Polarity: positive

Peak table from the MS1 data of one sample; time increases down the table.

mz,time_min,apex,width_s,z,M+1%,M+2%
769.195,5.72,7.2e0,4,-,-,-
117.967,5.72,6.1e0,5,-,-,-
128.957,5.75,3.9e1,12,-,-,-
102.096,5.75,2.7e1,22,-,-,-
331.084,5.75,1.4e1,4,-,-,-
100.515,5.75,1.2e1,11,-,-,-
456.243,5.75,7.5e0,4,-,-,-
130.973,5.76,4.1e1,61,-,-,-
201.017,5.76,2.6e1,12,-,-,-
142.964,5.76,1.3e1,2,-,-,-
102.093,5.80,2.2e1,5,-,-,-
102.036,5.81,5.1e0,7,-,-,-
114.967,5.81,5.1e0,7,-,-,-
110.021,5.83,1.9e1,7,-,-,-
137.964,5.83,5.1e0,4,-,-,-
210.033,5.84,1.8e1,3,-,-,-
269.080,5.85,2.8e1,3,-,-,-
171.158,5.88,1.5e1,3,-,-,-
155.005,5.89,4.0e1,12,-,-,-
139.045,5.89,3.5e1,4,-,-,-
112.020,5.89,2.6e1,18,-,-,-
110.027,5.89,1.4e1,4,-,-,-
171.153,5.89,1.6e1,4,-,-,-
142.970,5.89,8.1e0,5,-,-,-
121.035,5.90,1.8e1,4,-,-,-
185.988,5.92,1.8e1,8,-,-,-
527.156,5.93,1.1e1,3,-,-,-
156.973,5.94,5.1e0,5,-,-,-
117.940,5.94,4.1e0,6,-,-,-
169.982,5.94,1.1e1,3,-,-,-
201.013,5.95,2.3e1,12,-,-,-
111.989,5.95,1.7e1,10,-,-,-
115.974,5.97,1.2e1,3,-,-,-
102.511,5.97,5.1e0,4,-,-,-
100.511,5.98,1.2e1,8,-,-,-
137.989,6.00,6.1e0,9,-,-,-
112.022,6.01,2.4e1,6,-,-,-
186.968,6.02,3.0e1,5,-,-,-
115.968,6.04,1.9e1,6,-,-,-
184.991,6.04,8.1e0,3,-,-,-
700.218,6.05,1.8e1,3,-,-,-
659.217,6.05,2.8e1,6,-,-,-
169.986,6.05,1.9e1,3,-,-,-
111.523,6.05,1.0e1,5,-,-,-
775.223,6.06,2.1e1,4,-,-,-
155.005,6.09,3.9e1,6,-,-,-
186.965,6.09,2.9e1,5,-,-,-
761.223,6.09,1.4e1,5,-,-,-
102.096,6.10,2.9e1,15,-,-,-
671.254,6.10,1.4e1,4,-,-,-
110.524,6.10,4.1e0,7,-,-,-
100.514,6.11,1.8e1,18,-,-,-
158.010,6.11,1.6e1,5,-,-,-
207.075,6.12,7.1e0,3,-,-,-
182.994,6.13,3.0e1,13,-,-,-
100.011,6.14,4.1e0,3,-,-,-
211.138,6.17,2.0e1,5,-,-,-
112.966,6.17,1.4e1,5,-,-,-
149.962,6.17,8.8e0,4,-,-,-
114.973,6.19,9.8e0,9,-,-,-
100.509,6.21,1.5e1,7,-,-,-
102.509,6.22,5.1e0,6,-,-,-
155.005,6.24,2.9e1,4,-,-,-
185.995,6.25,1.5e1,4,-,-,-
139.961,6.25,5.7e0,6,-,-,-
138.987,6.25,4.1e0,5,-,-,-
689.224,6.26,3.1e1,4,-,-,-
111.988,6.26,2.1e1,3,-,-,-
201.019,6.27,3.3e1,6,-,-,-
100.015,6.27,5.1e0,5,-,-,-
112.964,6.27,1.2e1,3,-,-,-
149.024,6.27,5.1e0,4,-,-,-
127.971,6.28,5.1e0,5,-,-,-
113.021,6.28,5.1e0,5,-,-,-
179.151,6.29,3.0e1,3,-,-,-
158.007,6.29,1.1e1,4,-,-,-
142.968,6.29,9.2e0,5,-,-,-
197.161,6.32,1.0e1,4,-,-,-
155.004,6.32,3.2e1,4,-,-,-
126.970,6.33,5.1e0,7,-,-,-
117.972,6.34,7.1e0,7,-,-,-
442.278,6.35,1.5e1,5,1,27,-
102.018,6.36,5.9e0,5,-,-,-
130.973,6.37,4.2e1,20,-,-,-
115.969,6.37,1.9e1,13,-,-,-
113.021,6.37,5.1e0,6,-,-,-
201.018,6.38,2.6e1,6,-,-,-
548.321,6.38,6.1e0,3,-,-,-
102.512,6.40,5.1e0,3,-,-,-
172.001,6.42,9.1e0,7,-,-,-
177.140,6.42,6.1e0,3,-,-,-
141.002,6.42,5.1e0,6,-,-,-
114.075,6.43,4.1e0,5,-,-,-
139.966,6.44,9.1e0,7,-,-,-
102.095,6.45,2.1e1,10,-,-,-
158.009,6.45,1.1e1,6,-,-,-
149.960,6.47,1.0e1,4,-,-,-
130.009,6.47,6.1e0,4,-,-,-
142.975,6.48,8.1e0,4,-,-,-
201.015,6.50,2.5e1,4,-,-,-
111.991,6.50,1.6e1,7,-,-,-
139.991,6.51,1.5e1,3,-,-,-
114.971,6.51,1.1e1,5,-,-,-
112.021,6.53,3.0e1,16,-,-,-
143.964,6.54,1.2e1,6,-,-,-
112.963,6.54,7.7e0,7,-,-,-
186.967,6.55,3.3e1,9,-,-,-
130.009,6.55,8.1e0,4,-,-,-
159.977,6.57,1.2e1,10,-,-,-
113.023,6.57,6.1e0,4,-,-,-
110.023,6.58,2.4e1,35,-,-,-
107.077,6.59,4.1e0,3,-,-,-
169.988,6.60,1.4e1,4,-,-,-
245.015,6.60,7.1e0,3,-,-,-
130.974,6.61,4.4e1,19,-,-,-
145.935,6.63,8.3e0,7,-,-,-
640.351,6.63,5.1e0,4,-,-,-
127.970,6.63,5.1e0,4,-,-,-
102.130,6.64,8.0e0,5,-,-,-
102.097,6.65,3.3e1,9,-,-,-
159.974,6.65,1.9e1,6,-,-,-
140.968,6.65,6.1e0,4,-,-,-
102.513,6.65,5.1e0,7,-,-,-
113.018,6.67,5.1e0,6,-,-,-
143.967,6.69,1.6e1,3,-,-,-
115.969,6.69,1.4e1,5,-,-,-
112.968,6.69,9.4e0,4,-,-,-
110.019,6.70,1.5e1,4,-,-,-
139.989,6.70,1.1e1,5,-,-,-
112.519,6.71,5.9e0,7,-,-,-
100.513,6.72,1.6e1,9,-,-,-
459.329,6.72,4.1e0,4,-,-,-
185.994,6.74,1.9e1,4,-,-,-
111.984,6.74,1.7e1,4,-,-,-
172.001,6.75,1.4e1,7,-,-,-
107.073,6.76,5.1e0,5,-,-,-
155.004,6.77,3.8e1,17,-,-,-
101.015,6.77,5.1e0,5,-,-,-
149.044,6.77,4.1e0,3,-,-,-
110.022,6.78,2.1e1,10,-,-,-
182.987,6.79,2.8e1,8,-,-,-
124.961,6.79,4.1e0,4,-,-,-
236.947,6.80,6.1e0,4,-,-,-
121.129,6.80,4.1e0,5,-,-,-
145.937,6.81,1.7e1,3,-,-,-
169.987,6.82,1.5e1,2,-,-,-
128.960,6.82,3.8e1,6,-,-,-
171.993,6.82,1.1e1,6,-,-,-
202.017,6.82,5.1e0,9,-,-,-
115.971,6.83,1.9e1,10,-,-,-
113.017,6.83,5.1e0,4,-,-,-
241.894,6.84,1.3e1,3,-,-,-
111.993,6.85,2.4e1,6,-,-,-
111.522,6.85,1.3e1,11,-,-,-
201.018,6.88,3.0e1,3,-,-,-
100.513,6.88,1.8e1,11,-,-,-
186.963,6.89,3.2e1,14,-,-,-
112.968,6.90,1.2e1,4,-,-,-
139.998,6.91,1.3e1,6,-,-,-
143.964,6.91,1.2e1,3,-,-,-
110.022,6.93,2.6e1,2,-,-,-
159.973,6.93,1.6e1,7,-,-,-
182.993,6.93,3.1e1,13,-,-,-
158.005,6.93,1.2e1,5,-,-,-
156.966,6.93,7.1e0,5,-,-,-
137.990,6.93,7.1e0,7,-,-,-
117.967,6.94,8.1e0,2,-,-,-
114.971,6.95,6.1e0,5,-,-,-
130.974,6.96,3.8e1,18,-,-,-
259.909,6.96,6.1e0,4,-,-,-
113.013,6.96,4.1e0,5,-,-,-
113.022,6.97,7.4e0,6,-,-,-
111.528,6.97,7.2e0,6,-,-,-
129.966,6.97,5.1e0,2,-,-,-
557.184,6.98,1.9e1,6,-,-,-
107.075,6.98,4.5e0,6,-,-,-
112.022,6.99,3.5e1,26,-,-,-
616.299,6.99,5.1e0,4,-,-,-
186.963,7.01,2.8e1,5,-,-,-
115.974,7.01,1.9e1,6,-,-,-
139.993,7.02,1.6e1,7,-,-,-
112.966,7.02,1.0e1,4,-,-,-
140.999,7.02,7.1e0,4,-,-,-
241.889,7.04,1.3e1,7,-,-,-
303.888,7.04,8.1e0,3,-,-,-
101.510,7.04,5.1e0,3,-,-,-
121.126,7.04,4.1e0,4,-,-,-
102.095,7.05,2.5e1,20,-,-,-
130.015,7.05,9.1e0,3,-,-,-
145.936,7.06,1.3e1,6,-,-,-
169.991,7.06,9.1e0,5,-,-,-
107.072,7.07,6.1e0,4,-,-,-
201.015,7.09,3.5e1,12,-,-,-
110.022,7.09,2.7e1,11,-,-,-
112.019,7.09,2.7e1,5,-,-,-
115.971,7.09,1.5e1,10,-,-,-
149.139,7.12,4.3e1,6,-,-,-
346.268,7.12,1.9e1,5,-,-,-
382.160,7.12,1.8e1,3,-,-,-
135.123,7.12,1.2e1,3,-,-,-
151.118,7.12,5.1e0,4,-,-,-
715.387,7.13,2.4e1,4,-,-,-
213.158,7.13,1.4e1,4,-,-,-
133.101,7.13,1.3e1,5,-,-,-
385.166,7.14,4.0e1,7,-,-,-
475.349,7.14,1.1e1,4,-,-,-
114.974,7.14,9.3e0,4,-,-,-
171.124,7.14,8.1e0,5,-,-,-
121.116,7.14,7.1e0,4,-,-,-
389.173,7.14,6.1e0,5,-,-,-
121.133,7.15,4.1e0,4,-,-,-
387.164,7.18,1.2e1,4,-,-,-
307.098,7.19,2.5e1,4,-,-,-
112.023,7.19,1.8e1,5,-,-,-
374.304,7.19,1.2e1,4,-,-,-
149.961,7.19,6.3e0,4,-,-,-
365.143,7.20,2.6e1,4,-,-,-
102.095,7.20,2.4e1,10,-,-,-
382.177,7.20,7.1e0,5,-,-,-
661.308,7.20,2.4e1,4,-,-,-
183.996,7.20,7.1e0,3,-,-,-
158.013,7.21,1.2e1,12,-,-,-
156.981,7.21,7.1e0,6,-,-,-
186.968,7.22,3.4e1,7,-,-,-
201.018,7.23,2.7e1,11,-,-,-
185.993,7.23,1.9e1,4,-,-,-
477.294,7.24,1.4e1,6,-,-,-
182.994,7.25,2.6e1,3,-,-,-
112.960,7.25,9.1e0,7,-,-,-
156.003,7.26,7.1e0,3,-,-,-
130.013,7.28,5.1e0,6,-,-,-
149.958,7.29,9.1e0,3,-,-,-
101.514,7.29,6.1e0,3,-,-,-
110.523,7.29,6.1e0,2,-,-,-
139.994,7.32,1.1e1,3,-,-,-
165.997,7.32,6.1e0,3,-,-,-
109.023,7.32,4.1e0,5,-,-,-
130.972,7.33,4.2e1,11,-,-,-
115.971,7.33,2.1e1,11,-,-,-
142.975,7.33,1.5e1,3,-,-,-
183.997,7.33,7.1e0,5,-,-,-
112.965,7.34,1.2e1,6,-,-,-
112.517,7.34,5.1e0,8,-,-,-
143.974,7.35,7.3e0,6,-,-,-
102.514,7.35,5.1e0,10,-,-,-
139.968,7.36,8.7e0,4,-,-,-
137.989,7.36,5.9e0,3,-,-,-
145.940,7.37,1.3e1,4,-,-,-
114.974,7.37,1.2e1,5,-,-,-
107.070,7.37,4.1e0,4,-,-,-
101.071,7.38,5.1e0,4,-,-,-
127.968,7.38,4.1e0,7,-,-,-
159.972,7.41,1.0e1,3,-,-,-
182.989,7.42,4.3e1,20,-,-,-
185.995,7.42,1.9e1,3,-,-,-
184.987,7.42,7.2e0,5,-,-,-
137.995,7.43,5.1e0,7,-,-,-
130.021,7.44,9.1e0,5,-,-,-
195.919,7.44,4.7e0,8,-,-,-
143.968,7.45,1.2e1,5,-,-,-
149.963,7.46,7.1e0,6,-,-,-
138.967,7.46,4.1e0,3,-,-,-
323.090,7.47,2.7e1,4,-,-,-
100.512,7.47,2.0e1,25,-,-,-
102.096,7.48,2.7e1,20,-,-,-
184.992,7.48,1.3e1,6,-,-,-
187.975,7.48,7.8e0,2,-,-,-
165.135,7.48,4.1e1,3,-,-,-
147.121,7.48,2.6e1,4,-,-,-
111.990,7.48,2.5e1,3,-,-,-
201.017,7.49,3.1e1,4,-,-,-
185.995,7.49,1.7e1,7,-,-,-
113.022,7.49,8.3e0,7,-,-,-
130.971,7.51,4.3e1,12,-,-,-
323.099,7.51,1.6e1,4,-,-,-
186.962,7.52,3.4e1,4,-,-,-
115.966,7.53,1.3e1,3,-,-,-
101.071,7.53,6.9e0,5,-,-,-
612.305,7.54,3.0e1,5,-,-,-
159.121,7.54,2.8e1,3,-,-,-
151.115,7.54,1.3e1,3,-,-,-
362.300,7.55,3.4e1,6,-,-,-
376.318,7.55,2.6e1,5,-,-,-
683.482,7.55,2.3e1,3,-,-,-
179.145,7.55,1.2e1,3,-,-,-
177.136,7.56,3.1e1,8,-,-,-
167.152,7.56,2.1e1,4,-,-,-
384.175,7.56,8.1e0,5,-,-,-
617.309,7.56,4.1e0,5,-,-,-
165.136,7.57,2.6e1,5,-,-,-
112.523,7.57,6.1e0,3,-,-,-
481.309,7.57,4.1e0,4,-,-,-
100.013,7.57,4.1e0,8,-,-,-
727.415,7.57,4.1e0,3,-,-,-
147.124,7.58,2.4e1,4,-,-,-
613.316,7.58,1.9e1,4,-,-,-
286.984,7.58,4.8e0,3,-,-,-
186.964,7.59,2.8e1,9,-,-,-
149.956,7.59,7.3e0,3,-,-,-
102.099,7.60,2.3e1,4,-,-,-
324.093,7.60,5.4e0,3,-,-,-
267.061,7.61,1.5e1,4,-,-,-
143.964,7.61,1.5e1,6,-,-,-
137.995,7.62,6.9e0,4,-,-,-
145.933,7.62,6.4e0,5,-,-,-
184.993,7.63,8.1e0,4,-,-,-
155.994,7.63,5.1e0,5,-,-,-
121.105,7.64,1.5e1,4,-,-,-
107.087,7.64,1.1e1,4,-,-,-
213.151,7.64,2.2e1,4,-,-,-
111.091,7.64,6.7e0,6,-,-,-
601.341,7.65,3.9e1,4,-,-,-
133.109,7.65,2.7e1,6,-,-,-
201.018,7.65,2.2e1,6,-,-,-
137.139,7.65,2.2e1,5,-,-,-
480.241,7.65,2.0e1,3,-,-,-
182.987,7.65,1.9e1,2,-,-,-
536.183,7.65,8.9e0,5,-,-,-
119.090,7.66,3.0e1,6,-,-,-
112.966,7.66,1.1e1,6,-,-,-
866.396,7.66,7.9e0,5,-,-,-
597.326,7.66,7.1e0,5,-,-,-
135.124,7.67,2.5e1,6,-,-,-
137.135,7.68,2.0e1,3,-,-,-
109.106,7.68,7.1e0,4,-,-,-
112.024,7.70,3.1e1,7,-,-,-
100.011,7.70,4.1e0,3,-,-,-
158.008,7.70,9.1e0,4,-,-,-
113.023,7.70,5.1e0,4,-,-,-
143.970,7.71,1.0e1,5,-,-,-
268.094,7.73,2.0e1,3,-,-,-
297.105,7.73,8.1e0,5,-,-,-
180.156,7.75,2.1e1,5,-,-,-
157.010,7.75,4.3e0,4,-,-,-
750.343,7.75,4.1e0,4,-,-,-
115.972,7.75,1.5e1,13,-,-,-
298.102,7.75,6.1e0,3,-,-,-
369.019,7.75,6.1e0,3,-,-,-
115.968,7.76,1.6e1,10,-,-,-
303.901,7.76,7.4e0,5,-,-,-
167.152,7.76,6.1e0,3,-,-,-
102.092,7.77,1.9e1,4,-,-,-
139.993,7.78,2.1e1,3,-,-,-
111.986,7.78,2.1e1,17,-,-,-
171.999,7.78,9.1e0,4,-,-,-
123.084,7.78,4.1e0,4,-,-,-
147.966,7.78,4.1e0,5,-,-,-
112.965,7.79,1.1e1,6,-,-,-
113.019,7.79,6.1e0,6,-,-,-
183.982,7.79,5.1e0,4,-,-,-
241.890,7.81,1.6e1,6,-,-,-
107.075,7.81,6.1e0,4,-,-,-
112.525,7.81,4.1e0,4,-,-,-
182.989,7.81,3.5e1,4,-,-,-
201.014,7.83,3.2e1,3,-,-,-
156.970,7.84,1.0e1,6,-,-,-
110.023,7.86,2.7e1,58,-,-,-
172.003,7.86,1.1e1,6,-,-,-
126.966,7.86,8.1e0,3,-,-,-
142.960,7.87,5.1e0,4,-,-,-
100.008,7.87,4.4e0,3,-,-,-
638.256,7.88,2.6e1,5,-,-,-
182.989,7.89,3.6e1,9,-,-,-
113.023,7.89,8.1e0,6,-,-,-
201.018,7.90,3.8e1,8,-,-,-
567.321,7.90,3.6e1,5,-,-,-
485.315,7.90,5.4e0,3,-,-,-
101.081,7.90,5.1e0,5,-,-,-
140.998,7.91,1.0e1,6,-,-,-
236.963,7.91,5.1e0,4,-,-,-
146.983,7.91,4.1e0,3,-,-,-
145.935,7.92,6.4e0,6,-,-,-
487.333,7.92,5.1e0,4,-,-,-
111.526,7.93,1.0e1,6,-,-,-
184.990,7.95,1.2e1,4,-,-,-
568.312,7.95,7.1e0,2,-,-,-
102.035,7.97,7.1e0,5,-,-,-
185.993,7.98,2.3e1,6,-,-,-
158.010,7.98,1.8e1,7,-,-,-
139.999,7.99,1.5e1,6,-,-,-
112.522,7.99,9.1e0,4,-,-,-
101.069,7.99,4.7e0,4,-,-,-
185.986,8.00,1.6e1,4,-,-,-
155.006,8.01,4.4e1,14,-,-,-
130.976,8.01,3.5e1,7,-,-,-
111.989,8.01,2.0e1,13,-,-,-
568.332,8.01,7.8e0,3,-,-,-
547.302,8.01,4.1e0,6,-,-,-
257.226,8.02,7.5e0,4,-,-,-
117.939,8.02,6.1e0,3,-,-,-
283.263,8.02,5.1e0,3,-,-,-
112.961,8.02,1.1e1,3,-,-,-
100.015,8.02,4.1e0,3,-,-,-
567.322,8.04,1.5e1,4,-,-,-
101.512,8.04,4.1e0,3,-,-,-
117.964,8.05,7.1e0,7,-,-,-
126.966,8.06,9.1e0,4,-,-,-
112.524,8.07,1.4e1,5,-,-,-
236.964,8.08,6.1e0,4,-,-,-
149.028,8.08,9.1e0,5,-,-,-
